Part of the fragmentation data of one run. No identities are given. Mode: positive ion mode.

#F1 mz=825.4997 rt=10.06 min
{"productMz": [823.6106,822.7042,822.6011,764.5355,759.5420,758.5533,757.6368,757.5381,755.2477,742.8726,693.1837,673.4054,555.1388,552.2495,529.3875,496.3420,485.2580,432.0174,428.4138,420.8845,414.2798,378.9274,336.9357,265.9701,252.0578,226.9518,203.0677,184.0699],
 "y": [268,134,306,113,159,539,102,999,113,109,100,102,102,114,95,98,130,93,93,141,116,97,182,127,97,386,138,120]}

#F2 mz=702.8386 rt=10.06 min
{"productMz": [699.4781,683.4981,598.4526,587.4727,582.8751,566.8921,493.8091,430.9109,417.1120,404.9113,376.3324,365.3108,362.9866,362.9279,360.1635,320.1432,309.1262,296.9904,294.9357,244.1336,230.9365,226.9500,216.9144,207.0603,200.9429,167.1726,158.9648,134.9969],
 "y": [58,55,64,49,61,50,66,186,58,56,49,66,58,231,77,49,67,50,164,51,50,999,69,60,64,48,109,51]}

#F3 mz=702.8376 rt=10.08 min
{"productMz": [700.5622,687.5074,645.5103,638.8481,566.8784,532.7516,523.3401,514.9017,506.5990,503.3477,489.3569,488.8884,434.7127,431.9205,430.9214,393.2966,388.8455,362.9240,362.8752,294.9329,263.1173,228.9493,226.9505,163.1615,158.9597,150.0592,135.0010,129.0175],
 "y": [60,49,50,53,48,64,48,48,64,51,48,55,48,94,108,50,59,237,58,222,57,57,999,48,105,57,59,62]}

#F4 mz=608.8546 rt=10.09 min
{"productMz": [605.3995,573.4559,565.4578,556.4925,540.3579,539.4654,539.3651,491.3645,489.3593,460.3242,445.2909,405.3343,404.9177,391.2627,340.2281,336.9302,310.9190,304.2283,270.9744,265.9638,235.0944,226.9500,217.1188,200.9508,197.9718,129.9832,90.9758,78.9232],
 "y": [100,190,106,99,88,106,165,88,85,102,88,102,97,114,83,227,87,85,100,132,95,239,95,999,93,87,95,100]}

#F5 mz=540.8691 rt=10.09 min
{"productMz": [539.3638,539.0911,538.4213,531.2964,495.3629,485.3613,470.3402,393.2650,317.1082,315.1161,295.1469,287.2318,281.9499,265.9657,253.1069,252.8758,243.9460,239.9589,229.1004,226.9549,202.9534,200.9502,198.0082,197.9689,159.9641,158.9626,128.9497],
 "y": [115,55,89,55,113,79,89,126,52,68,81,186,107,126,126,68,131,102,147,225,52,999,142,191,110,147,129]}

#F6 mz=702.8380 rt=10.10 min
{"productMz": [637.4960,625.4261,618.5001,604.4649,603.2325,601.4741,600.4349,586.4918,565.3965,518.5029,498.9002,485.3352,431.9138,430.9126,366.9012,362.9235,361.2054,307.1304,306.9037,305.2429,301.1469,296.9482,294.9388,279.1534,227.9576,226.9504,200.9483,158.9632],
 "y": [60,63,65,75,68,69,63,67,61,68,61,61,68,161,83,270,59,70,80,60,72,64,335,64,107,999,59,89]}

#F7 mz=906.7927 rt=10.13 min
{"productMz": [903.6688,903.6221,838.7138,837.6202,836.6196,819.4828,773.6925,768.5519,634.8718,572.8148,566.8900,501.9581,498.8992,493.3143,464.4132,437.1997,433.8978,430.9109,423.2437,403.1356,393.2038,362.9275,352.8888,320.8632,294.9391,226.9487,223.0898,151.0440],
 "y": [449,488,309,285,434,280,270,405,579,251,372,261,874,251,256,294,246,999,251,290,309,849,352,261,270,734,275,290]}

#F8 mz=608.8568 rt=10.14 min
{"productMz": [605.4676,605.4045,543.4243,541.3535,523.3427,516.9429,503.4038,476.3779,474.9326,440.3555,430.9029,429.3332,420.3784,362.9224,353.0870,336.9282,310.0999,268.9376,265.9573,261.1080,234.0074,231.0224,226.9469,208.1071,200.9528,162.9946,159.9700,158.9617],
 "y": [93,93,201,126,107,122,107,89,109,93,101,113,97,107,91,124,91,203,109,97,111,122,207,93,999,115,99,237]}

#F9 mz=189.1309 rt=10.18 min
{"productMz": [189.1347,175.1281,174.1094,160.1077,157.0878,150.1228,149.1176,148.1098,135.0993,134.0948,106.0622],
 "y": [70,61,115,117,85,83,319,173,101,999,67]}

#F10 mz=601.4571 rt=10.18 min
{"productMz": [599.5919,599.4600,598.6371,598.5971,579.3615,572.4174,541.4647,534.4368,514.3785,498.3510,434.8958,430.9124,402.2554,363.0879,362.9286,359.2113,341.9854,326.8933,320.2349,273.1543,247.1303,242.9247,233.1458,226.9490,218.9056,206.1186,158.9657,106.9453],
 "y": [363,999,232,267,283,262,273,273,232,262,283,222,257,242,273,257,227,278,278,343,288,267,247,485,227,257,252,283]}

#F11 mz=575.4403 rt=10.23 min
{"productMz": [573.5163,573.4414,573.3871,573.0609,572.4322,489.3823,473.3971,443.3369,433.2791,415.3206,378.9111,317.2139,290.2005,273.2138,261.2198,249.1840,233.1490,226.9516,216.9140,183.1076,166.1343,158.9629,150.1375,138.0638,135.0406,131.8771,129.9870,95.0854],
 "y": [224,999,387,251,264,238,260,229,229,326,246,502,268,238,220,251,242,528,260,229,233,282,264,238,211,211,229,290]}

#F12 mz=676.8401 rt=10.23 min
{"productMz": [674.4430,673.4543,617.5016,609.4294,577.4810,575.4693,566.8842,533.3546,498.9159,485.3798,475.0006,472.9015,470.9581,452.3496,431.3632,430.9110,406.3254,406.1248,404.9163,362.9239,336.9256,270.9782,266.9641,265.9595,249.1651,226.9528,208.1065,200.9497],
 "y": [255,240,161,199,179,155,158,152,167,208,176,647,199,164,158,152,170,188,469,179,609,155,155,211,158,999,185,267]}

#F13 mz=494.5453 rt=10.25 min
{"productMz": [492.5486,492.3012,491.3699,490.8275,466.1978,435.2242,419.2477,327.2284,309.1536,289.1505,273.0428,271.3420,268.9247,251.1892,242.2772,242.1284,239.1308,226.9502,217.0870,216.9198,200.9487,188.0389,187.0360,158.9642,117.9411],
 "y": [999,348,321,266,302,357,284,458,403,504,550,486,266,284,431,476,449,586,394,413,330,413,449,385,238]}

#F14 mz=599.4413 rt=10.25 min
{"productMz": [597.4418,597.3724,596.5992,596.4097,591.3851,579.4388,563.3644,543.4630,515.3454,505.3779,502.3937,431.8387,429.3485,411.3716,362.9555,338.3336,309.1221,270.2383,263.1630,226.9513,207.1229,201.9542,200.9497,175.9483,167.0642,158.9608,150.1229,108.9511],
 "y": [999,393,224,260,393,230,418,284,224,333,230,272,327,248,230,278,260,242,303,817,272,266,514,284,266,539,303,291]}

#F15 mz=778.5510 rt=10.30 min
{"productMz": [730.8348,723.4933,648.4525,642.4559,641.4727,599.5143,574.4718,547.3950,447.9006,447.8698,439.9074,437.8644,430.8902,394.2925,387.1722,369.9041,369.0166,362.9232,336.9293,311.9311,301.8972,274.1125,260.1010,257.0997,226.9512,200.9451,158.9671,138.0521],
 "y": [178,155,168,171,284,220,194,168,149,145,158,236,171,162,171,149,168,472,200,145,204,184,168,145,999,404,171,194]}

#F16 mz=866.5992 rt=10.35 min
{"productMz": [863.3218,608.8535,592.8046,589.4031,573.4427,564.2723,543.4821,526.3371,494.5518,462.8825,430.9112,420.8756,408.0768,404.3625,401.9449,369.1700,362.9234,326.8940,314.1321,293.0420,265.9556,226.9509,202.0393,200.9489,200.0246,199.8529,158.9669,106.9476],
 "y": [309,293,377,277,403,283,309,350,471,283,539,371,283,356,283,283,487,283,293,356,377,999,288,330,277,382,335,319]}

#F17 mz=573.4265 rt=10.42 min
{"productMz": [571.4334,568.3897,501.3837,487.3657,483.3364,473.2735,444.3954,436.3893,389.2993,363.2756,362.2711,315.9028,301.2039,253.2034,242.9260,233.0710,231.1457,230.9188,226.9520,203.0709,201.0990,189.1658,183.1003,174.9499,159.9651,158.9640,129.9899,111.0828],
 "y": [999,381,482,364,491,389,508,381,466,356,372,398,432,508,787,449,389,389,821,364,652,525,449,406,432,550,415,415]}

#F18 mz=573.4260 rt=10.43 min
{"productMz": [571.4357,571.3408,570.4326,515.4296,505.3897,491.3771,485.3518,479.3637,455.3327,429.3468,403.3231,401.1452,349.2839,348.3175,332.9031,310.9501,287.0915,266.9684,252.8777,240.0471,233.1230,226.9554,217.9364,216.9299,179.1340,175.9545,174.9581,129.9855],
 "y": [604,720,627,535,535,662,488,581,500,755,581,523,511,581,697,535,523,488,569,535,859,999,627,511,557,708,697,546]}

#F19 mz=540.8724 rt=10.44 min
{"productMz": [539.2477,538.6101,538.4158,533.6932,502.5081,501.3622,472.2530,443.3813,336.9130,307.1430,302.2621,270.9699,266.9749,247.2132,247.0693,245.0744,243.1435,242.9418,230.9282,227.9559,226.9473,202.9847,202.9635,201.9579,200.9537,199.9861,158.9675,129.9855],
 "y": [82,108,188,100,130,79,132,143,103,130,98,92,106,77,124,95,111,108,132,159,148,116,92,137,999,122,87,140]}

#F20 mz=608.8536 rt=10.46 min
{"productMz": [607.2662,605.5068,605.4628,573.4500,565.3768,555.4596,545.3605,491.3682,486.3651,474.3615,430.9166,362.9188,336.9326,302.2413,295.0261,293.1081,270.9997,265.9582,238.9229,237.1696,232.0576,226.9498,225.0715,222.1046,200.9540,197.9816,158.9644,129.9889],
 "y": [140,101,110,163,128,103,110,119,101,101,151,131,350,126,142,117,124,110,126,108,124,376,128,163,999,115,245,142]}

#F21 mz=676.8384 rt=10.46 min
{"productMz": [674.4583,673.5234,643.4386,641.4511,594.8247,540.8862,515.9067,492.8958,476.3575,472.9130,431.9403,430.9030,417.3329,405.9105,404.9167,401.9366,390.2349,337.9269,336.9295,294.9372,265.9636,255.1551,237.1420,226.9468,209.1626,201.9440,200.9540,172.1109],
 "y": [241,162,201,167,165,224,165,216,176,636,156,247,170,159,491,267,176,167,999,176,156,165,185,502,153,193,253,165]}

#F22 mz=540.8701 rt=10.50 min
{"productMz": [539.3298,523.3157,521.1918,507.7941,502.5160,489.3753,482.2735,481.3300,464.3750,434.8937,362.2671,358.0107,352.1866,337.8628,265.9698,257.9279,242.9196,226.9463,202.9517,201.9578,200.9514,160.9760,158.9642,129.9830],
 "y": [151,107,148,148,151,93,78,78,107,122,159,93,148,67,159,139,174,116,261,46,999,98,180,122]}

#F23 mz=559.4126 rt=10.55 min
{"productMz": [557.4922,557.4617,557.4274,556.4333,554.7961,541.9847,502.4479,492.7656,491.4323,456.1550,422.8705,366.9077,362.9484,353.9247,335.1778,316.1602,301.2065,265.9601,253.2091,226.9463,226.1107,218.9208,217.1166,216.9218,200.9489,158.9645,134.9992,90.9704],
 "y": [325,852,349,349,251,398,337,282,294,288,264,233,368,319,349,257,331,313,349,999,313,276,343,613,276,331,282,251]}

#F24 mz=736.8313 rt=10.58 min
{"productMz": [735.2724,734.5710,734.5333,734.3579,702.8452,671.4819,615.4637,601.5071,601.4632,600.4825,599.4560,566.9027,566.8516,522.1563,498.8964,496.5477,495.5804,494.5716,470.4125,445.3449,430.9129,362.9215,294.9331,265.9686,242.9303,233.2303,226.9513,158.9624],
 "y": [170,153,227,147,272,188,123,161,132,132,257,138,159,135,443,141,168,135,144,153,188,550,185,197,141,120,999,236]}

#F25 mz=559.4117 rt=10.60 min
{"productMz": [557.4536,556.5214,524.8684,515.3735,501.4677,492.4214,466.4135,366.9063,357.1407,356.0058,346.2023,333.1670,316.1179,278.2440,276.9309,271.8968,248.1770,230.2655,227.0905,226.9461,218.9227,217.0844,216.9242,209.1100,200.9517,158.9637,150.1378,147.9996],
 "y": [999,155,150,197,138,101,110,120,225,110,124,115,122,108,101,101,120,134,106,272,129,106,117,101,155,103,199,143]}

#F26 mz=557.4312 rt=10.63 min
{"productMz": [555.4411,554.4171,467.3025,448.2529,428.3425,414.3230,362.9397,348.1811,315.1901,309.1387,298.9127,288.2029,288.0981,271.1968,268.9336,253.1159,226.9518,218.9199,216.9774,216.9255,200.9565,177.0258,160.9642,158.9640,150.9373,148.9366,140.9610,129.9886],
 "y": [545,190,173,190,306,186,223,173,177,248,240,231,194,206,227,182,999,322,194,458,248,177,169,215,231,297,240,272]}

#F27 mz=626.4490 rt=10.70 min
{"productMz": [624.4616,581.4837,565.4944,561.3374,560.4946,559.4883,558.4835,557.4541,514.8732,492.9614,457.3728,417.3527,410.9052,362.9381,353.9256,352.8967,294.9402,294.1376,227.9526,226.9499,218.9126,216.9205,215.0343,200.9523,198.9543,197.9758,189.0891,135.0388],
 "y": [50,38,37,37,90,431,999,78,36,38,41,45,44,48,87,52,46,41,45,145,45,110,51,38,42,39,53,37]}

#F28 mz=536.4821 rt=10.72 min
{"productMz": [518.4874,402.2683,281.2647,280.2629,264.2577,263.2547,262.2517,261.8800,256.2621,250.2525,137.0952,129.9869,94.0656],
 "y": [55,33,58,271,49,333,999,38,89,109,31,32,54]}

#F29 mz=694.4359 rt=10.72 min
{"productMz": [691.5860,690.7593,659.4973,629.6132,629.4993,566.8802,561.4866,560.5027,559.4872,558.4852,557.4456,494.5697,430.9092,420.8761,397.1476,362.9202,353.9171,352.8912,337.2733,337.2294,327.0020,323.1447,284.9160,226.9515,218.9296,216.9234,200.9588,158.9594],
 "y": [67,73,72,93,67,95,181,76,372,999,144,73,109,149,95,73,67,88,67,73,75,82,67,337,66,230,156,69]}

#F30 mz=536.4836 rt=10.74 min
{"productMz": [491.2046,383.4361,355.0618,320.2837,315.0165,282.2735,280.2619,265.9593,264.2995,263.2530,262.2527,258.7927,256.2598,251.2521,250.2494,246.2261,221.0774,219.2024,191.1758,184.1937,158.9652,149.1339,147.1211,135.1187,129.9884,124.1208,121.1014,94.0714],
 "y": [56,55,64,63,58,56,405,55,68,273,999,55,115,55,302,65,59,59,63,57,105,81,63,102,102,70,155,68]}

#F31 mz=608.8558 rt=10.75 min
{"productMz": [606.9122,606.6474,606.5010,606.3659,605.4371,472.9030,442.8533,439.2297,430.9013,406.9457,405.9145,404.9125,403.1581,401.9428,379.9058,362.9226,336.9223,273.2455,270.9812,268.9377,265.9619,243.9362,226.9457,214.1258,200.9499,198.9498,158.9632,129.9888],
 "y": [162,165,155,175,179,149,159,155,155,149,162,655,182,230,189,351,962,226,172,213,446,145,742,192,999,203,287,206]}

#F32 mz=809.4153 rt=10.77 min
{"productMz": [807.5699,806.4547,770.8667,540.8956,537.9263,472.9025,469.9175,446.8831,443.8759,431.9445,430.9084,404.9340,404.8954,401.9265,362.9503,337.9334,336.9280,333.9538,329.0548,294.9481,277.1346,268.9654,265.9596,252.9576,226.9500,218.9256,150.1275,129.9843],
 "y": [367,207,188,207,310,241,245,199,184,195,379,218,310,214,199,184,367,203,188,383,203,191,590,203,999,214,180,241]}

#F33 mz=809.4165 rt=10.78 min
{"productMz": [807.5186,776.7889,710.8581,695.7059,638.8654,584.4180,584.2352,566.9052,549.4466,542.3092,540.8801,531.8627,510.9236,500.9012,469.9209,466.2071,443.9328,430.9135,404.9131,401.9282,362.9236,336.9258,301.1651,265.9633,226.9497,200.9484,158.9626,150.1282],
 "y": [333,207,215,223,203,219,240,232,207,215,325,256,207,203,301,203,207,276,463,443,561,999,207,378,686,199,333,223]}

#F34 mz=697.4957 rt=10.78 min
{"productMz": [695.4089,679.6477,633.4994,630.3477,628.5102,628.2708,626.8250,559.8516,542.8469,517.4128,495.5439,439.3365,433.3750,425.8716,425.3133,425.1491,419.2769,362.9253,352.9005,336.9221,331.1140,242.9315,227.9580,226.9525,216.9230,200.9546,176.0119,158.9595],
 "y": [376,263,295,236,247,231,242,263,247,242,274,242,333,220,252,317,247,258,268,242,226,242,263,999,290,268,295,220]}

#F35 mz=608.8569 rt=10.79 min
{"productMz": [606.4828,606.4401,571.4811,553.2785,478.3775,477.3769,440.1712,383.2863,381.1814,359.2159,338.0742,337.9242,336.9315,298.9106,294.9326,293.2194,271.0867,267.9697,265.9604,260.9790,259.2618,226.9524,202.9407,201.9489,200.9513,197.9707,158.9645,129.9848],
 "y": [78,80,94,76,84,92,107,86,86,80,84,96,84,78,101,80,76,98,133,84,111,101,107,101,999,117,164,88]}

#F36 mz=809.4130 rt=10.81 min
{"productMz": [807.7679,807.5643,806.0663,792.6467,788.8468,675.5058,650.8603,607.2953,583.2404,469.9374,443.9428,430.9026,424.3549,408.9513,404.9126,401.9761,336.9895,336.9603,334.9395,294.9439,265.9635,229.0087,226.9513,221.1120,200.9581,184.0718,158.9674,150.1310],
 "y": [274,387,230,260,245,235,264,225,225,225,250,328,269,235,250,269,240,245,318,230,436,255,999,245,260,343,225,274]}

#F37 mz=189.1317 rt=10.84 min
{"productMz": [189.1341,175.1310,174.1369,174.1134,173.1220,160.1111,159.0923,152.1169,150.1205,149.1186,148.1128,146.0977,135.0983,134.0962,121.0893,91.0576],
 "y": [391,126,85,129,194,123,173,91,132,755,259,176,285,999,170,241]}

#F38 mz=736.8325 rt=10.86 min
{"productMz": [734.4738,704.8659,702.8518,678.8454,668.5043,650.8799,634.8608,624.8651,608.8850,601.4672,599.4781,567.8834,566.8860,558.8743,530.0486,509.0154,502.8737,498.8969,461.8875,444.9500,431.9126,430.9064,394.8881,363.9330,337.1949,226.9468,200.9451,158.9662],
 "y": [210,169,288,166,180,169,176,190,159,173,163,190,159,186,190,156,180,335,369,156,176,640,227,169,176,999,152,291]}

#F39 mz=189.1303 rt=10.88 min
{"productMz": [189.1342,175.1329,175.1118,174.1571,173.1082,161.1112,160.1074,159.0942,158.0967,150.1227,149.1923,149.1178,148.1101,144.0835,135.0996,134.0959,121.0888,120.0748,105.0682,84.1098],
 "y": [250,170,144,220,110,214,401,194,144,197,60,444,197,174,137,999,130,170,127,210]}

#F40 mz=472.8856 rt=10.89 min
{"productMz": [471.3540,471.3186,471.2804,470.4685,470.3994,404.9211,403.1929,367.1864,363.1779,362.9087,360.0444,340.9989,338.1896,336.9209,307.9499,265.9627,227.9508,226.9520,200.9490,158.9621,129.9888],
 "y": [123,131,126,117,120,140,56,148,120,56,114,47,154,59,159,229,92,126,999,165,154]}

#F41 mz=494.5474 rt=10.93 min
{"productMz": [492.2856,491.2979,491.0802,490.9611,490.8244,490.3704,452.3510,427.0147,423.0922,397.2870,379.2377,357.1490,315.1918,296.1818,290.9036,281.9580,271.3165,270.3176,249.0088,242.2857,228.9630,226.9467,216.9292,158.9637,107.0919],
 "y": [438,495,419,247,381,257,247,276,323,390,323,666,590,542,476,523,371,323,438,609,476,809,552,999,600]}

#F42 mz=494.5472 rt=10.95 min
{"productMz": [492.3759,492.1728,491.3033,491.2328,490.8929,490.3818,439.2062,427.1859,363.2131,357.1573,335.1743,298.0950,271.3253,270.3072,263.1660,243.8811,242.2868,232.0592,231.1052,227.9514,226.9522,216.9167,158.9617,136.0437,134.0917,127.1123],
 "y": [389,410,368,242,368,505,357,252,347,494,589,357,505,999,368,252,631,631,515,337,379,389,557,526,515,568]}

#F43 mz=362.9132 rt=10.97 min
{"productMz": [360.7648,320.2755,242.0426,240.0620,232.0511,230.0606,227.9554,226.9507,216.0070,176.1390,160.9608,159.9726,159.1907,158.9643,158.1879,153.0515,149.1253,148.1160,91.0940,90.9781],
 "y": [39,99,70,125,72,337,51,333,78,92,80,88,148,999,35,95,111,105,35,175]}

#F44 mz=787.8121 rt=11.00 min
{"productMz": [785.5652,770.8500,722.4148,718.5366,603.1277,537.9162,494.5839,493.3498,488.8557,468.2555,447.9016,446.9620,443.3425,430.9117,380.9062,378.9072,377.9716,363.9165,362.9257,336.9179,327.1214,312.9266,310.9217,294.9357,243.9435,226.9524,200.9480,158.9598],
 "y": [212,194,209,171,171,190,194,179,224,183,183,212,268,186,186,291,190,410,418,190,168,194,227,265,198,999,283,194]}

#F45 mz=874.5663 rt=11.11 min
{"productMz": [870.6943,829.5571,828.5745,817.3071,811.4970,808.6287,807.6999,807.6183,806.6108,608.8638,600.4613,566.9611,537.9161,518.3040,516.4537,498.9111,469.9360,447.9000,430.9181,367.1655,333.9484,280.1527,270.9688,244.9551,226.9885,226.9509,199.0745,158.9598],
 "y": [72,68,98,62,61,140,77,613,999,61,86,77,61,83,60,77,86,60,216,67,118,79,72,80,67,349,91,75]}

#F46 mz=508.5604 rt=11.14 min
{"productMz": [507.0565,506.2099,505.3506,467.8099,465.5356,449.2180,431.9620,422.2188,398.8773,371.3438,371.1578,370.2631,354.2752,291.1767,283.1436,271.1769,270.3124,256.3078,245.2495,242.2883,238.9173,226.9546,158.9680,150.1314,129.9994],
 "y": [367,514,544,338,426,558,808,544,573,500,470,617,441,265,544,985,602,411,720,750,632,838,647,823,999]}

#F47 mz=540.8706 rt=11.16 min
{"productMz": [539.3408,497.3425,438.2049,388.8724,335.2206,283.2866,282.2789,281.6985,271.0587,270.9407,266.9785,265.2725,264.9661,264.2686,259.2536,256.2660,252.2680,236.2422,228.9518,226.9495,200.9507,197.9735,174.0854,158.9667,135.0030,132.9888,121.1025,109.1044],
 "y": [79,69,59,52,59,57,153,66,52,50,75,240,54,999,52,73,108,59,60,162,297,48,52,60,55,93,63,66]}

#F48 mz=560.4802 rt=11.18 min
{"productMz": [542.5159,516.2844,515.4391,475.2423,450.3570,449.3651,432.3500,431.3635,406.8899,404.9171,358.1624,357.1461,335.2168,303.1349,301.2253,287.1929,286.9872,265.9745,226.9535,218.9227,216.9234,201.9584,200.9518,197.1175,183.0657,165.1339,158.9646,139.0134],
 "y": [219,365,274,250,219,244,378,250,201,274,213,237,286,335,244,335,286,280,853,420,439,262,566,262,305,207,999,305]}

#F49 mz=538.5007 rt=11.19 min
{"productMz": [520.5120,405.2376,403.2849,336.1795,283.2833,282.2796,281.0474,266.9849,266.2784,265.9677,265.2717,264.2693,256.2582,252.2680,248.2409,238.9262,226.9475,216.9300,215.1720,200.9522,197.9790,180.1798,175.9494,159.9706,158.9643,129.9887,109.1014,99.1158],
 "y": [44,38,49,58,59,243,43,47,54,73,153,999,49,119,38,41,72,63,38,232,38,55,37,37,52,44,53,63]}

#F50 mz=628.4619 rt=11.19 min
{"productMz": [626.5016,625.4736,570.8705,562.5027,561.5027,560.5023,560.3113,559.4745,558.3815,497.4355,481.3138,455.3077,412.8489,372.4179,358.1661,354.8931,353.9190,350.9226,342.1757,283.2672,265.9599,227.1455,226.9518,218.9220,200.9500,198.9575,158.9644,135.0031],
 "y": [97,88,121,234,287,999,99,153,159,97,101,121,105,105,112,99,92,110,112,94,135,117,561,193,94,130,141,115]}

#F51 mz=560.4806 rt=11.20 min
{"productMz": [550.4886,542.5005,520.2745,493.4253,490.4282,450.3600,449.3553,447.3764,431.3483,393.4292,366.9070,323.2636,294.9299,283.2697,281.9348,226.9545,218.9184,217.9566,217.1405,209.0759,200.9483,158.9724],
 "y": [543,250,315,543,576,272,565,391,489,358,337,630,500,532,445,869,999,424,728,565,358,543]}

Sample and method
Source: Acropora yongei
Instrument: maXis
Study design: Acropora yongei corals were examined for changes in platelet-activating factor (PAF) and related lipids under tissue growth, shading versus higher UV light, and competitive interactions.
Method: C18 UPLC, positive ESI, maXis Q-TOF
Material: coral tissue extract
Extract: 70% methanol
Project: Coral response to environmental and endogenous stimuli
